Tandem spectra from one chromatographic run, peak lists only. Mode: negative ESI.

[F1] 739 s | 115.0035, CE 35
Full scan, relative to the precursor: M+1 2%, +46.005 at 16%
|mass/charge|int|
|---|---|
|71.013|100|

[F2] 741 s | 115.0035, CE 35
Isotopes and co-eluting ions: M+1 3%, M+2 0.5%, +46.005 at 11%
|mass/charge|int|
|---|---|
|70.964|100|

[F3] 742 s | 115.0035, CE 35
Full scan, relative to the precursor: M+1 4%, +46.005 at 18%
|mass/charge|int|
|---|---|
|71.009|100|

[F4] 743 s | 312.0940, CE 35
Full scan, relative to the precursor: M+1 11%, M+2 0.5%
|mass/charge|int|
|---|---|
|266.138|100|
|134.086|75|
|265.494|38|

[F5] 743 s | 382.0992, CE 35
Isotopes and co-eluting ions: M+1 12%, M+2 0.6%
|mass/charge|int|
|---|---|
|114.975|100|
|247.074|5|

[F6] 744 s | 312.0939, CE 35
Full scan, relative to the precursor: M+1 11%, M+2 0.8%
|mass/charge|int|
|---|---|
|265.998|100|
|134.076|56|
|265.378|16|
|264.183|1|

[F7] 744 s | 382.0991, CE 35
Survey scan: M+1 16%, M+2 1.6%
|mass/charge|int|
|---|---|
|115.047|100|
|246.973|10|

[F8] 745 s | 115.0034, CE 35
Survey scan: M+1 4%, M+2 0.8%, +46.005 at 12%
|mass/charge|int|
|---|---|
|70.960|100|

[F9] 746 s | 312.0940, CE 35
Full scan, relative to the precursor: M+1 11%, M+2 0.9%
|mass/charge|int|
|---|---|
|265.906|100|
|134.068|53|

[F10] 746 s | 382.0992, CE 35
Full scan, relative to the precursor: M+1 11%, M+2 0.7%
|mass/charge|int|
|---|---|
|115.045|100|
|247.105|15|
|336.271|1|
|364.232|1|
|220.173|1|

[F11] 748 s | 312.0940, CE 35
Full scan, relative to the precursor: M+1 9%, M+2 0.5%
|mass/charge|int|
|---|---|
|265.997|100|
|134.040|52|
|265.347|17|

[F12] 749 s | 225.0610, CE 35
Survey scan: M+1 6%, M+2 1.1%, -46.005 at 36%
|mass/charge|int|
|---|---|
|178.957|100|

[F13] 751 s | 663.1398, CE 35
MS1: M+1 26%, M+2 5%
|mass/charge|int|
|---|---|
|331.092|100|
|271.148|2|
|211.112|1|

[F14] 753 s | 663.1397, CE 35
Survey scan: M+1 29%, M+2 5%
|mass/charge|int|
|---|---|
|331.042|100|
|271.213|2|
|211.111|1|

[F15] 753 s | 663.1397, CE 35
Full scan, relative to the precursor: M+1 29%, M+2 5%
|mass/charge|int|
|---|---|
|331.031|100|
|332.002|2|
|270.994|1|

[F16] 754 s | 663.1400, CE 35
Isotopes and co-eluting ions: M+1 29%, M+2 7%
|mass/charge|int|
|---|---|
|331.031|100|
|271.121|2|
|211.102|1|

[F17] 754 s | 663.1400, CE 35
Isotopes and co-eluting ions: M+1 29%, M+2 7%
|mass/charge|int|
|---|---|
|331.086|100|
|332.073|5|
|271.133|1|

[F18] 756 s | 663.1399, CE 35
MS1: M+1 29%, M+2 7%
|mass/charge|int|
|---|---|
|331.075|100|
|271.148|2|

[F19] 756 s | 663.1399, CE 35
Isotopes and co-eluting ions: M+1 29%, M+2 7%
|mass/charge|int|
|---|---|
|331.034|100|
|332.056|4|
|271.137|2|

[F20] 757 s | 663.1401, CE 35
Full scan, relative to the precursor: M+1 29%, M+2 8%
|mass/charge|int|
|---|---|
|331.061|100|
|271.141|2|
|211.129|1|

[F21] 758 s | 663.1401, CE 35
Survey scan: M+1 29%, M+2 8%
|mass/charge|int|
|---|---|
|331.067|100|
|332.150|5|
|271.158|2|

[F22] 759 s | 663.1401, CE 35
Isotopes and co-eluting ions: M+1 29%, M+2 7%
|mass/charge|int|
|---|---|
|331.079|100|
|271.148|3|
|211.101|1|

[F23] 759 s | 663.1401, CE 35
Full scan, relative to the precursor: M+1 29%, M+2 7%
|mass/charge|int|
|---|---|
|331.061|100|
|332.117|5|
|271.068|2|

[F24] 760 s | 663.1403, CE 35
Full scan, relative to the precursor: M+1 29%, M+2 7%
|mass/charge|int|
|---|---|
|331.060|100|
|271.140|2|
|211.083|1|

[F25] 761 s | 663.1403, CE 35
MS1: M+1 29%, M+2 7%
|mass/charge|int|
|---|---|
|331.086|100|
|332.174|2|
|271.076|2|

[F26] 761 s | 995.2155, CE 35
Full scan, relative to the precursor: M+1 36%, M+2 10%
|mass/charge|int|
|---|---|
|929.597|100|

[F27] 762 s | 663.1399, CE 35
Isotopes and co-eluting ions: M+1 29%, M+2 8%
|mass/charge|int|
|---|---|
|331.069|100|
|271.009|2|
|211.084|1|

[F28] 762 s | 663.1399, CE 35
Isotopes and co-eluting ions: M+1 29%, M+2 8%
|mass/charge|int|
|---|---|
|331.053|100|
|332.057|8|
|271.127|2|

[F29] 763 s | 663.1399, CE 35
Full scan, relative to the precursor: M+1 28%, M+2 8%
|mass/charge|int|
|---|---|
|331.062|100|
|271.116|2|
|211.094|1|

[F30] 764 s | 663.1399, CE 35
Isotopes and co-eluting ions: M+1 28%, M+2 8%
|mass/charge|int|
|---|---|
|331.054|100|
|332.207|3|
|271.013|1|

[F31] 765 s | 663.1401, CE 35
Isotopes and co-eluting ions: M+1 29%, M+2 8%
|mass/charge|int|
|---|---|
|331.036|100|
|271.156|2|
|211.057|1|

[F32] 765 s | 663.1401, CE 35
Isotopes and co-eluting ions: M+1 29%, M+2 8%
|mass/charge|int|
|---|---|
|331.082|100|
|271.053|2|
|332.177|1|

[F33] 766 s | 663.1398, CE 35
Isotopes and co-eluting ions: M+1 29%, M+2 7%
|mass/charge|int|
|---|---|
|331.087|100|
|271.072|2|
|211.102|1|

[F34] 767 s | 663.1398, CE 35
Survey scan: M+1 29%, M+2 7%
|mass/charge|int|
|---|---|
|331.026|100|
|332.070|5|
|271.143|1|

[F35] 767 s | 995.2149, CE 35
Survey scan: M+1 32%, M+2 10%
|mass/charge|int|
|---|---|
|897.307|100|

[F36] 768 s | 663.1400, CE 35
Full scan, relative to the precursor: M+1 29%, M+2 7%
|mass/charge|int|
|---|---|
|331.074|100|
|271.080|2|
|211.058|1|

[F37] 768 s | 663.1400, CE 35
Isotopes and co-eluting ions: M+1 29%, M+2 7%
|mass/charge|int|
|---|---|
|331.073|100|
|332.140|5|
|271.216|2|

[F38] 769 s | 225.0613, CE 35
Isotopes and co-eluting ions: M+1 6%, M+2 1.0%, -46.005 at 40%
|mass/charge|int|
|---|---|
|178.959|100|

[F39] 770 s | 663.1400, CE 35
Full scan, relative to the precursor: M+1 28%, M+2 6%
|mass/charge|int|
|---|---|
|331.020|100|
|271.182|2|
|211.129|1|

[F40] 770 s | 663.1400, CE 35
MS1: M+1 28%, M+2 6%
|mass/charge|int|
|---|---|
|331.079|100|
|332.080|43|
|271.119|2|

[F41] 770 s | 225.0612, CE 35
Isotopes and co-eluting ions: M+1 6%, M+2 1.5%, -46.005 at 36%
|mass/charge|int|
|---|---|
|179.086|100|

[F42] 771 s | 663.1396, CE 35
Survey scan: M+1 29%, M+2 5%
|mass/charge|int|
|---|---|
|331.076|100|
|271.036|2|
|211.113|1|

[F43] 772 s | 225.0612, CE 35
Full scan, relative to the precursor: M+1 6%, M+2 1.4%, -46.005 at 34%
|mass/charge|int|
|---|---|
|178.962|100|

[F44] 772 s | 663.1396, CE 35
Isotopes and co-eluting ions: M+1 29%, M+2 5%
|mass/charge|int|
|---|---|
|331.042|100|
|332.120|96|
|655.200|5|
|211.185|4|
|642.503|3|
|271.741|2|
|552.201|2|
|619.912|2|
|402.051|2|
|604.491|2|

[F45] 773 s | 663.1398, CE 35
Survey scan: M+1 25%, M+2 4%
|mass/charge|int|
|---|---|
|331.050|100|
|271.141|2|

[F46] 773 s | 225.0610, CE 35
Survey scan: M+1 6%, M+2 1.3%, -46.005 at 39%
|mass/charge|int|
|---|---|
|179.079|100|

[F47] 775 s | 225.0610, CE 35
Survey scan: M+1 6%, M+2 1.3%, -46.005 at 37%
|mass/charge|int|
|---|---|
|178.953|100|
|161.074|1|

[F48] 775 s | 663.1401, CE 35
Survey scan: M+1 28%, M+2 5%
|mass/charge|int|
|---|---|
|331.097|100|
|602.383|2|

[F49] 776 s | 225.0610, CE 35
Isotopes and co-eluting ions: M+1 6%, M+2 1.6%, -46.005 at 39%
|mass/charge|int|
|---|---|
|178.964|100|

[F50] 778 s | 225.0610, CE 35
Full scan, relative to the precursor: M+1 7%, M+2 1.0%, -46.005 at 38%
|mass/charge|int|
|---|---|
|178.955|100|

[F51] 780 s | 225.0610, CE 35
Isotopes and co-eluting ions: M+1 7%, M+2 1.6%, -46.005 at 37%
|mass/charge|int|
|---|---|
|179.053|100|

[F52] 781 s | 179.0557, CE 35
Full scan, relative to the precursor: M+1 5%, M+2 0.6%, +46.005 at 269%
|mass/charge|int|
|---|---|
|160.958|100|
|143.014|51|
|88.986|42|
|119.092|22|
|131.011|16|
|87.069|10|
|135.112|10|
|106.917|8|
|113.004|8|
|159.013|7|
|117.105|6|
|148.971|6|
|101.050|5|
|71.103|4|
|140.998|3|
|59.086|2|
|99.075|2|
|125.112|2|

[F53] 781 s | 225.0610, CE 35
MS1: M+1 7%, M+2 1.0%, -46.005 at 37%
|mass/charge|int|
|---|---|
|178.983|100|

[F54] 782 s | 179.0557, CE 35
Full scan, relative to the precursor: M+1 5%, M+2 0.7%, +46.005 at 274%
|mass/charge|int|
|---|---|
|160.978|100|
|89.031|45|
|142.985|42|
|118.872|14|
|113.090|12|
|130.888|11|
|87.083|10|
|100.984|8|
|135.098|7|
|159.166|7|
|71.041|6|
|117.118|5|
|149.103|4|
|140.993|4|
|125.097|4|
|98.963|3|
|106.019|2|
|59.045|1|

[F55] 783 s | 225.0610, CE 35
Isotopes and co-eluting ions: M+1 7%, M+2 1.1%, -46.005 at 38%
|mass/charge|int|
|---|---|
|179.012|100|

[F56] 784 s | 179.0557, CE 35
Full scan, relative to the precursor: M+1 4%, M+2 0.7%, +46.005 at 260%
|mass/charge|int|
|---|---|
|161.018|100|
|89.080|39|
|143.017|38|
|118.971|22|
|113.048|11|
|131.048|10|
|159.036|9|
|87.056|8|
|134.990|8|
|148.962|7|
|116.925|4|
|100.984|3|
|125.136|3|
|71.023|2|
|106.965|2|

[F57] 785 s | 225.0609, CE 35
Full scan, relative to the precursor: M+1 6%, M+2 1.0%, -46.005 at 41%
|mass/charge|int|
|---|---|
|179.034|100|

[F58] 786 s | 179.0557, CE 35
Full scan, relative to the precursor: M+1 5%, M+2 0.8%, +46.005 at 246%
|mass/charge|int|
|---|---|
|161.115|100|
|89.031|39|
|143.097|39|
|119.089|21|
|130.962|14|
|113.045|9|
|87.053|7|
|158.944|7|
|134.943|7|
|101.086|6|
|125.028|6|
|117.065|5|
|71.035|4|
|148.966|3|
|106.888|2|
|58.972|1|

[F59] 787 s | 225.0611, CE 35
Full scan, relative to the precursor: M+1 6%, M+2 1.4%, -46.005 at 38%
|mass/charge|int|
|---|---|
|179.041|100|

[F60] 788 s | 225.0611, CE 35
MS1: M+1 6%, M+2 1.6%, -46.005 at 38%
|mass/charge|int|
|---|---|
|178.921|100|

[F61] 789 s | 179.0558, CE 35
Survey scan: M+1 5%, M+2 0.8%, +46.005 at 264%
|mass/charge|int|
|---|---|
|161.101|100|
|143.092|38|
|88.978|28|
|119.071|17|
|131.020|9|
|87.119|9|
|117.049|8|
|135.105|6|
|159.056|5|
|149.072|5|
|100.906|3|
|125.063|3|
|99.138|2|
|141.030|2|
|71.073|2|
|106.902|2|

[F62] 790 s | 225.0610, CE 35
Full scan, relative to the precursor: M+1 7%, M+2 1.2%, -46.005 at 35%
|mass/charge|int|
|---|---|
|179.008|100|

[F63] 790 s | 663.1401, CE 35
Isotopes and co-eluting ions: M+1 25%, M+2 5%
|mass/charge|int|
|---|---|
|330.978|100|
|271.067|56|
|211.091|8|

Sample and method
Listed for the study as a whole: Jatropha curcas, blank sample
Mass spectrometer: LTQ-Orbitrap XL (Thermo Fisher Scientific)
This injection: isolate: KDRI2022_SE15_JC0002; tissue: fruit; organism: Jatropha curcas; dev stage: stage 2
Data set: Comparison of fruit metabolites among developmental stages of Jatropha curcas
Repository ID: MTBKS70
